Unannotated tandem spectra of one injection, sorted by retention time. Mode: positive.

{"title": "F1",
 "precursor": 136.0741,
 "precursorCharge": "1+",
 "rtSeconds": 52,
 "x": [91.0465, 119.0418, 65.0312, 107.0410, 118.0554, 94.0572, 109.0538, 120.0428, 94.0218, 92.0476, 55.0108, 93.0572, 77.0312, 83.0417, 122.0443, 80.0438, 72.9297, 108.0714],
 "height": [999, 659, 177, 132, 103, 88, 82, 80, 61, 60, 56, 54, 50, 49, 45, 44, 44, 41]}

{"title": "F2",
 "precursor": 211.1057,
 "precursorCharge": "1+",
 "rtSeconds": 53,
 "x": [141.0925, 113.0283, 85.0297, 86.0891, 135.0559, 142.0974, 96.0729, 80.0387, 193.0875, 168.0938, 194.0869, 169.0884, 114.1071, 195.9811, 170.0859, 171.0887, 171.0452, 135.0840],
 "height": [999, 181, 135, 99, 91, 83, 82, 68, 58, 56, 56, 56, 52, 49, 49, 48, 46, 44]}

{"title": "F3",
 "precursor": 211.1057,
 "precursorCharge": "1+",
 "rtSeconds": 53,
 "x": [85.0322, 113.0984, 141.0931, 69.0631, 181.0862, 113.0272, 86.0879, 96.0731, 86.0334, 70.0573, 57.0610, 70.0186, 114.0784, 147.0356, 183.1008, 167.0646, 152.0221, 114.0437],
 "height": [999, 688, 388, 367, 265, 245, 218, 199, 164, 157, 155, 148, 131, 125, 123, 115, 100, 96]}

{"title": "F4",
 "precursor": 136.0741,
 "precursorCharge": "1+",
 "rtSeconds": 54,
 "x": [91.0457, 119.0389, 94.0559, 110.0546, 107.0387, 92.0519, 93.0591, 108.0380, 109.0569, 108.0492, 110.0285, 111.0805, 95.0514, 129.0713, 120.0642, 65.0323, 81.0488],
 "height": [999, 596, 248, 145, 139, 135, 110, 95, 88, 77, 77, 63, 56, 51, 49, 49, 42]}

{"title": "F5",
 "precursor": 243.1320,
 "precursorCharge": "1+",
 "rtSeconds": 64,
 "x": [197.1149, 132.0884, 87.0848, 198.1188, 133.0882, 86.0786, 141.0517, 228.0155, 138.0066, 190.0394, 124.0577, 225.1024, 84.0337, 174.0885, 85.0342, 121.9776, 134.0264, 204.0057],
 "height": [999, 624, 424, 391, 344, 280, 243, 243, 198, 193, 189, 145, 137, 137, 136, 134, 114, 104]}

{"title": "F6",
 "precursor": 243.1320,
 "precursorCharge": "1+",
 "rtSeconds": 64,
 "x": [84.0310, 86.0834, 132.0850, 87.0847, 141.0519, 169.0515, 140.0574, 126.9841, 70.0535, 73.0187, 188.9893, 143.0701, 189.0444, 197.1012, 111.0388, 213.0748, 95.0415, 199.9998],
 "height": [999, 884, 409, 388, 283, 244, 238, 180, 175, 168, 134, 125, 123, 120, 103, 96, 95, 86]}

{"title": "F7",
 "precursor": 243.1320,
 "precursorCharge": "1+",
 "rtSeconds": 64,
 "x": [84.0311, 86.0843, 80.0319, 58.9833, 147.0503, 60.9969, 72.0648, 211.0455, 58.0159, 133.0479, 85.9894, 70.0516, 70.0173, 219.0777, 182.0421, 166.0437, 170.0082, 172.0702],
 "height": [999, 366, 251, 242, 209, 191, 152, 152, 149, 141, 141, 120, 116, 116, 113, 92, 91, 89]}

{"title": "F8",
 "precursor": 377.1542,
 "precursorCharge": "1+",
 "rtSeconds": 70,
 "x": [216.0622, 345.1068, 347.1029, 336.0405, 190.0977, 242.0772, 318.1053, 204.0576, 205.0723, 333.1545, 165.0654, 346.1104, 202.0781, 360.0751, 317.1013, 299.0739, 224.0422, 273.1315],
 "height": [999, 443, 171, 162, 160, 147, 146, 123, 119, 102, 90, 89, 81, 80, 79, 73, 71, 70]}

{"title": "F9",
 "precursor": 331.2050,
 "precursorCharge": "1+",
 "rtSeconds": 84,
 "x": [288.0827, 316.1152, 303.1033, 313.0808, 72.0503, 203.0770, 92.0285, 208.0568, 287.0723, 188.9948, 231.0256, 286.0983, 229.1228, 247.0476, 286.0592, 240.0649, 262.1031, 259.0885],
 "height": [999, 918, 647, 477, 473, 450, 434, 425, 423, 419, 415, 351, 345, 323, 290, 284, 276, 275]}

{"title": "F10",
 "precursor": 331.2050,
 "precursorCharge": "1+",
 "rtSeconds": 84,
 "x": [221.0582, 108.0187, 226.0921, 315.1299, 162.0925, 158.0825, 59.0345, 314.1398, 145.9916, 98.0640, 247.0580, 286.0691, 85.0559, 169.0379, 86.0668, 285.0568, 203.0383, 188.9956],
 "height": [999, 975, 807, 797, 784, 731, 685, 681, 677, 671, 667, 664, 643, 614, 606, 606, 603, 594]}

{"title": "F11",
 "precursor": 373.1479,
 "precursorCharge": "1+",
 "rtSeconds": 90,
 "x": [214.0239, 327.1102, 355.1054, 242.0219, 144.0461, 356.1118, 260.0311, 172.0410, 331.1132, 187.0915, 329.1149, 120.0485, 357.1049, 200.0379, 346.0764, 271.0863, 87.0668, 146.0263],
 "height": [999, 964, 886, 506, 453, 376, 333, 256, 256, 238, 230, 220, 215, 202, 192, 191, 182, 179]}

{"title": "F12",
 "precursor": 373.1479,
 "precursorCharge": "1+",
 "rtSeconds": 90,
 "x": [214.0287, 157.0307, 144.0481, 215.0401, 70.0380, 198.0365, 217.0334, 140.0269, 130.0304, 69.0418, 355.0959, 156.0202, 156.0528, 134.0656, 158.0404, 181.0967, 255.0529, 188.9572],
 "height": [999, 336, 322, 243, 185, 181, 174, 165, 160, 157, 140, 137, 136, 129, 127, 116, 114, 112]}

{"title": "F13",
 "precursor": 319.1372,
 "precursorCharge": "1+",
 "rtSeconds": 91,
 "x": [273.0990, 67.0225, 187.0538, 160.0174, 304.1175, 173.0176, 108.0126, 137.0236, 274.0928, 292.9616, 259.0659, 274.0514, 275.0953, 291.1510, 291.0289, 246.9913, 217.0703, 212.0522],
 "height": [999, 290, 269, 236, 203, 176, 168, 157, 140, 132, 124, 114, 101, 95, 86, 84, 79, 75]}

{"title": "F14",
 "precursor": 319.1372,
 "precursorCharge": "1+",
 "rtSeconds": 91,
 "x": [273.0961, 160.0162, 188.0067, 205.0311, 221.0813, 70.0321, 306.0312, 163.0569, 259.1837, 238.1115, 176.0703, 148.0710, 135.0561, 172.0396, 274.1027, 225.1295, 303.1403, 234.0325],
 "height": [999, 391, 359, 263, 186, 152, 151, 136, 135, 133, 131, 123, 117, 115, 107, 106, 104, 103]}

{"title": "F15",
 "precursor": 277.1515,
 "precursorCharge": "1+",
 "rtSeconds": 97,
 "x": [91.0527, 104.1054, 57.0686, 60.0807, 69.0669, 131.0532, 55.0519, 121.0792, 93.0547, 77.0419, 65.0369, 151.1234, 140.0574, 69.0337, 133.0789, 189.1054, 183.0874, 68.0475],
 "height": [999, 922, 809, 719, 700, 600, 570, 557, 523, 509, 492, 465, 452, 450, 416, 410, 408, 402]}

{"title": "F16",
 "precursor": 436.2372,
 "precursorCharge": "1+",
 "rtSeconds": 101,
 "x": [436.2391, 203.1770, 183.0834, 421.1696, 244.2066, 208.1178, 367.0383, 178.0959, 151.0765, 406.1724, 319.1186, 393.1917, 418.2267, 205.1950, 341.2039, 326.2401, 363.0943, 307.0578],
 "height": [999, 56, 52, 42, 41, 38, 35, 35, 34, 33, 32, 31, 30, 29, 28, 28, 26, 23]}

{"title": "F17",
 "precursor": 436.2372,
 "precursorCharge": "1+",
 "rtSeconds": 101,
 "x": [436.2382, 169.0853, 86.0947, 421.1217, 295.0541, 271.1128, 405.1723, 251.1138, 137.1251, 188.1453, 408.2893, 222.1101, 295.1925, 151.0376, 393.1500, 383.1215, 418.2431, 160.0887],
 "height": [999, 97, 94, 94, 90, 81, 71, 67, 66, 66, 63, 60, 58, 58, 57, 57, 55, 55]}

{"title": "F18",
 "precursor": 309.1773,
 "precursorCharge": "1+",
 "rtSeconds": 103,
 "x": [309.1789, 86.0967, 194.1093, 124.0804, 70.0628, 154.0516, 197.0703, 159.0756, 265.1512, 293.1608, 212.1279, 254.1103, 263.1983, 139.0733, 85.0287, 110.0983, 198.1074, 104.1104],
 "height": [999, 59, 44, 41, 40, 38, 36, 36, 35, 34, 33, 32, 31, 31, 27, 27, 26, 26]}

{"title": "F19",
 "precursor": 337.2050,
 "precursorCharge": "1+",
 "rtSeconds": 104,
 "x": [337.2026, 224.1221, 194.1116, 138.0495, 73.0488, 205.1247, 228.0993, 166.0804, 207.1110, 125.1070, 266.9913, 296.1469, 181.1151, 126.0872, 196.1042, 213.0929, 222.0890, 86.0937],
 "height": [999, 351, 316, 285, 257, 243, 200, 185, 184, 174, 168, 151, 150, 145, 141, 140, 134, 130]}

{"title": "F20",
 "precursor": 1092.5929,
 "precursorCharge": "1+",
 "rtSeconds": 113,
 "x": [1092.6021, 160.0325, 1074.2778, 512.1276, 662.2335, 800.7933, 981.3619, 661.2011, 1088.0568, 837.2096, 1021.4719, 540.2970, 639.2122, 699.2349, 1048.7365],
 "height": [999, 179, 111, 95, 85, 50, 50, 49, 48, 47, 44, 41, 40, 37, 13]}

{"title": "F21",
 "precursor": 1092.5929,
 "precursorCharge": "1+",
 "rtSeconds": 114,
 "x": [633.2912, 730.6903, 155.0798, 685.0543, 1076.4491, 685.2007, 1048.5446, 503.1590, 520.1460, 475.2242, 184.0925, 563.4954, 810.4656, 930.3605, 528.1980, 844.1473, 1077.5737, 572.1489],
 "height": [999, 795, 688, 638, 629, 531, 528, 525, 524, 491, 411, 410, 409, 402, 393, 381, 371, 364]}

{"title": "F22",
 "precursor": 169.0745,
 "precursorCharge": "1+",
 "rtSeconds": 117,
 "x": [169.0735, 144.0995, 71.0831, 58.0624, 125.1031, 111.0424, 86.0942, 143.1204, 70.0622, 141.0473, 73.0275, 74.0272, 141.0603, 160.2108, 153.0878],
 "height": [999, 118, 80, 61, 48, 47, 44, 41, 41, 39, 36, 34, 30, 30, 16]}

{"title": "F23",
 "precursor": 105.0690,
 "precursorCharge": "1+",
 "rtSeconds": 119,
 "x": [77.0284, 79.0434, 91.0406, 103.0423, 65.0275, 51.0149, 78.0285, 66.0212, 61.0750],
 "height": [999, 633, 241, 221, 194, 133, 82, 79, 74]}

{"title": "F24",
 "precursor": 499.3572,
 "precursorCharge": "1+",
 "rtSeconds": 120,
 "x": [499.3590, 437.3708, 341.0959, 453.3461, 59.0563, 259.1317, 306.1487, 437.4349, 369.2527, 228.1351, 293.1437, 484.2813],
 "height": [999, 36, 26, 24, 15, 11, 10, 10, 9, 7, 7, 6]}

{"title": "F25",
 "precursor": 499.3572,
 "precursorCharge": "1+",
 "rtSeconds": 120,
 "x": [499.3620, 437.3568, 453.3467, 265.2096, 465.2360, 438.3698, 155.1008, 284.1907, 133.0813, 356.2279, 202.1411, 253.1386, 176.1427, 373.1840, 385.1224, 383.0678, 481.3348, 439.3753],
 "height": [999, 79, 38, 35, 21, 17, 16, 15, 14, 14, 14, 11, 11, 10, 7, 7, 6, 5]}

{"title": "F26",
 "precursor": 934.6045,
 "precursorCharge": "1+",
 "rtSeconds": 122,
 "x": [934.6078, 622.2415, 484.2719, 923.6380, 266.9215],
 "height": [999, 15, 12, 6, 6]}

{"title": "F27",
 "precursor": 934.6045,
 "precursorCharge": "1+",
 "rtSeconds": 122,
 "x": [934.6122, 722.4733, 698.9111, 929.2103, 748.8275, 184.9799, 674.4589],
 "height": [999, 15, 10, 10, 8, 6, 5]}

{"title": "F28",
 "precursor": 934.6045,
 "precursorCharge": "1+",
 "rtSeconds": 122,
 "x": [934.6098, 906.5966, 491.2820, 845.5529, 806.1166, 562.3737, 552.0533, 907.6150, 311.1233, 496.3178, 528.6789, 618.2278, 917.0785, 928.7149, 437.1576, 292.8088, 619.3468, 377.2402],
 "height": [999, 23, 19, 17, 13, 12, 11, 11, 10, 10, 10, 9, 7, 7, 7, 5, 5, 5]}

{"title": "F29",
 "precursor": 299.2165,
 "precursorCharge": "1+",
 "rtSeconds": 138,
 "x": [299.2177, 256.8631, 188.0902, 231.0239, 241.1132, 229.9892, 213.1223],
 "height": [999, 170, 158, 125, 73, 62, 49]}

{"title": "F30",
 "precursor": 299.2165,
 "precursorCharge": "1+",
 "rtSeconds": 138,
 "x": [184.1091, 203.1363, 57.0688, 172.9545, 133.1272, 111.1135, 73.0465, 87.0463, 132.0879, 281.3028, 157.9444],
 "height": [999, 510, 284, 283, 277, 276, 234, 164, 139, 109, 103]}

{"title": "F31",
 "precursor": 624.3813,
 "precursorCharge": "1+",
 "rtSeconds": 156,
 "x": [624.3759, 133.0754, 89.0463, 369.2064, 475.2606, 608.3461, 71.0788, 607.3493, 325.1758, 242.2827, 609.3507, 281.1508, 371.2065, 334.1534, 328.1799, 177.0969, 283.1545, 432.0108],
 "height": [999, 139, 116, 111, 100, 82, 80, 72, 66, 50, 47, 46, 31, 27, 26, 24, 23, 22]}

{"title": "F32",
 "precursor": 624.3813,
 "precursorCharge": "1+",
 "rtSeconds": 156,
 "x": [89.0488, 281.1553, 57.0242, 71.0741, 283.1505, 57.0602, 85.0906, 133.0736, 115.0715, 282.1526, 169.0279, 58.0273, 87.0322, 326.1921, 113.0457, 197.0604, 327.1814, 91.0515],
 "height": [999, 705, 624, 492, 399, 366, 311, 307, 190, 167, 155, 145, 129, 123, 115, 109, 105, 100]}

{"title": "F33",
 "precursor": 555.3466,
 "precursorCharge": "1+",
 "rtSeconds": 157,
 "x": [555.3450, 409.2817],
 "height": [999, 30]}

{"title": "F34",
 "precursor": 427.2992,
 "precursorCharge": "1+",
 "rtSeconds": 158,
 "x": [121.0599, 89.0560, 71.0794, 91.0492, 69.0285, 81.0652, 92.0541, 60.0787, 276.8166, 83.0448, 190.1260, 110.0873, 86.0974, 87.0371, 383.0587, 119.0787, 94.0671, 191.1386],
 "height": [999, 774, 754, 699, 562, 394, 355, 290, 245, 232, 188, 181, 167, 160, 141, 139, 133, 132]}

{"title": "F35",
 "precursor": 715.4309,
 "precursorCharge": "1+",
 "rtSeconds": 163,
 "x": [715.4336, 575.4993, 576.5063, 159.1381, 195.0132, 85.1037, 577.4974, 311.2594, 701.5327, 133.0862, 234.0875, 462.2884, 578.0711, 477.2001, 569.0004, 432.0434, 683.4084, 431.0593],
 "height": [999, 251, 110, 96, 81, 71, 62, 30, 26, 24, 21, 19, 16, 15, 15, 15, 14, 12]}

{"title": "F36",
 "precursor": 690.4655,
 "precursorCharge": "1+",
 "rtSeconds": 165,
 "x": [549.4882, 550.4913, 551.4833, 617.3840, 618.3784, 436.2705, 672.4014, 561.3162, 396.2509, 550.9763, 500.3565, 590.3284, 675.4783, 599.3523, 311.2492, 87.0435, 59.0597, 600.3784],
 "height": [999, 569, 209, 152, 148, 90, 90, 84, 80, 69, 65, 61, 58, 49, 48, 44, 44, 43]}

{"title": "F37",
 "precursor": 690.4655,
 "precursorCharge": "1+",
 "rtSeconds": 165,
 "x": [549.4884, 550.4880, 551.4947, 672.4148, 543.2908, 599.3634, 561.2970, 524.1788],
 "height": [999, 506, 105, 58, 49, 49, 44, 41]}

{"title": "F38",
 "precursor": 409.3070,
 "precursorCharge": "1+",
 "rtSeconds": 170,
 "x": [409.3078, 285.1859, 392.3560, 81.0721, 339.2339, 133.0874, 187.1086, 163.1462, 227.1363, 71.0047, 133.0631, 283.0309, 70.0725, 303.2115, 365.2068, 288.2023, 244.0746, 407.0737],
 "height": [999, 109, 67, 62, 38, 38, 33, 28, 26, 23, 22, 22, 21, 21, 19, 17, 16, 15]}

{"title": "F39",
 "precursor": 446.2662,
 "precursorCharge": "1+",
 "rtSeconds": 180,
 "x": [446.2669, 390.2070, 391.2061, 373.1867, 167.0684, 372.1903, 179.0796, 91.0573, 392.2120],
 "height": [999, 714, 303, 273, 187, 129, 127, 126, 32]}

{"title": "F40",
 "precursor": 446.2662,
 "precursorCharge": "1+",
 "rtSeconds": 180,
 "x": [91.0528, 92.0598, 192.0999, 181.0970, 65.0386, 162.0844, 166.0821],
 "height": [999, 156, 113, 78, 73, 65, 50]}

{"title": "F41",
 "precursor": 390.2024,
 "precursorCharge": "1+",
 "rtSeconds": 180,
 "x": [390.2034, 91.0507, 376.2530, 92.0531, 375.3040, 87.0441, 182.1092, 254.1461, 349.0714, 265.1555],
 "height": [999, 404, 246, 143, 119, 113, 100, 48, 45, 36]}

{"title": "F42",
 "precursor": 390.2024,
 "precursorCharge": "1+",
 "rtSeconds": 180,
 "x": [91.0549, 245.1346, 111.0778, 89.0584, 282.1383, 87.0412, 254.1548, 179.0878, 181.0936, 106.0185, 304.2835, 162.0862, 254.8264, 125.0943],
 "height": [999, 141, 127, 112, 99, 98, 93, 82, 79, 75, 63, 60, 53, 45]}

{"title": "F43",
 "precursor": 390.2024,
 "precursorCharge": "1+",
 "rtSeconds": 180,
 "x": [91.0555, 226.1008, 73.0234, 92.0556, 199.1489, 218.1228, 117.0543, 166.0737, 97.0625, 144.0709, 181.1120, 380.8385],
 "height": [999, 197, 170, 159, 123, 109, 105, 84, 77, 74, 73, 65]}

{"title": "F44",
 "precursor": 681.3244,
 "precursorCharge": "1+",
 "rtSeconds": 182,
 "x": [681.3346, 663.3229, 397.3319, 590.3106, 337.1491],
 "height": [999, 13, 6, 6, 6]}

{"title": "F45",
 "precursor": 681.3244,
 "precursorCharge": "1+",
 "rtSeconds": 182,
 "x": [681.3323, 664.3365, 663.3176, 589.2963, 589.3220, 214.2494, 456.1999, 666.3152],
 "height": [999, 22, 12, 9, 8, 6, 5, 5]}

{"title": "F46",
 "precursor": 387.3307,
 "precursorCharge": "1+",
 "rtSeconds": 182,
 "x": [387.3355],
 "height": [999]}

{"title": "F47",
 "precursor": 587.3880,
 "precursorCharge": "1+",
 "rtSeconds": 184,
 "x": [587.3897, 113.1314, 322.2675, 160.0337, 585.1063, 415.0935],
 "height": [999, 38, 37, 37, 32, 30]}

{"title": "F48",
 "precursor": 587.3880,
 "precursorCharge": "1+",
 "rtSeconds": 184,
 "x": [587.3931, 375.2060, 167.1037, 168.1198],
 "height": [999, 38, 35, 21]}

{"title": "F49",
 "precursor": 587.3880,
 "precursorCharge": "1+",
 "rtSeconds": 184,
 "x": [85.0275, 193.1268, 98.1069, 571.3145, 95.0868, 293.1093, 504.3311],
 "height": [999, 586, 578, 300, 222, 191, 183]}

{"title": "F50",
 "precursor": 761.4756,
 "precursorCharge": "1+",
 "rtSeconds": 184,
 "x": [761.4843],
 "height": [999]}

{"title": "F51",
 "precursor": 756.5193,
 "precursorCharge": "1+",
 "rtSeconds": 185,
 "x": [756.5268, 689.4572, 671.4498, 690.4597, 389.2627, 349.2308, 672.4633, 691.4680, 185.1244, 627.3736, 707.4773, 237.1473, 461.3456, 303.1877, 335.2132, 95.0882, 131.0527, 657.4415],
 "height": [999, 393, 207, 184, 130, 100, 99, 98, 97, 94, 86, 62, 61, 59, 58, 44, 41, 41]}

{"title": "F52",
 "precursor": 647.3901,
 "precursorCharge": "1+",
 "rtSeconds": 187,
 "x": [647.3879, 400.9782],
 "height": [999, 58]}

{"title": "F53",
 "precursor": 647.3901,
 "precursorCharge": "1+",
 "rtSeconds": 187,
 "x": [647.3903, 83.0796, 380.1729, 555.4001, 263.2296, 601.3808, 643.6705, 353.2553, 557.4123, 426.9588],
 "height": [999, 36, 26, 25, 24, 19, 16, 14, 12, 12]}

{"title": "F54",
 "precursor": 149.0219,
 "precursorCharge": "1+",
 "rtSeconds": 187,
 "x": [149.0251, 118.0613, 79.0582, 79.0676],
 "height": [999, 505, 351, 46]}

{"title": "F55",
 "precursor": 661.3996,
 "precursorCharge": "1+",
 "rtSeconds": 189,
 "x": [422.8190, 299.3054, 658.3546, 314.1589, 643.4528, 416.2751, 617.1995, 86.0955, 654.9421, 263.1288, 631.4055, 659.5585],
 "height": [999, 463, 229, 227, 220, 209, 205, 175, 162, 162, 159, 142]}

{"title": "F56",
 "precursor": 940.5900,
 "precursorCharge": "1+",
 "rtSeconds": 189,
 "x": [940.5877, 237.0710],
 "height": [999, 76]}

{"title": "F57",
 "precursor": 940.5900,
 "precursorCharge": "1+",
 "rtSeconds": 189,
 "x": [940.6008, 358.2892, 415.3314, 196.1298, 509.3692, 869.6971],
 "height": [999, 101, 77, 48, 46, 32]}

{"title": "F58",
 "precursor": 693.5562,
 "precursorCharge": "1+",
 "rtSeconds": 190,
 "x": [693.5623, 436.2458, 309.2707, 520.3613, 357.0597, 195.1742, 514.3312, 635.4701, 638.5339, 437.2642, 435.2276, 357.0373, 649.4750, 437.2357, 690.0798, 437.8790, 690.5703, 437.1694],
 "height": [999, 18, 16, 15, 15, 14, 11, 10, 9, 9, 9, 8, 8, 7, 7, 7, 6, 6]}

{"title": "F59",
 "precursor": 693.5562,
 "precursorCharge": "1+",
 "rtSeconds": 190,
 "x": [693.5651, 436.2392, 437.2415, 145.0850, 438.2488, 357.0411, 415.1621, 385.2906, 435.2486, 109.0970, 119.0879, 452.3801, 395.3234, 536.3603, 333.0952, 549.2906, 519.3625, 467.3145],
 "height": [999, 68, 66, 40, 31, 31, 26, 26, 26, 25, 23, 18, 16, 15, 15, 12, 12, 12]}

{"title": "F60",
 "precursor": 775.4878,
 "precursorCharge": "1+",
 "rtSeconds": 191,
 "x": [775.4922, 124.0899, 126.0857, 657.5449, 654.4291, 341.3011, 384.4724, 771.0786, 743.4569, 771.1746],
 "height": [999, 35, 33, 22, 17, 16, 14, 13, 12, 9]}

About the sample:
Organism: Antarctic bacteria
Mass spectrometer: Agilent QTOF
Treatment: untreated control
Medium: R2YE
Dataset: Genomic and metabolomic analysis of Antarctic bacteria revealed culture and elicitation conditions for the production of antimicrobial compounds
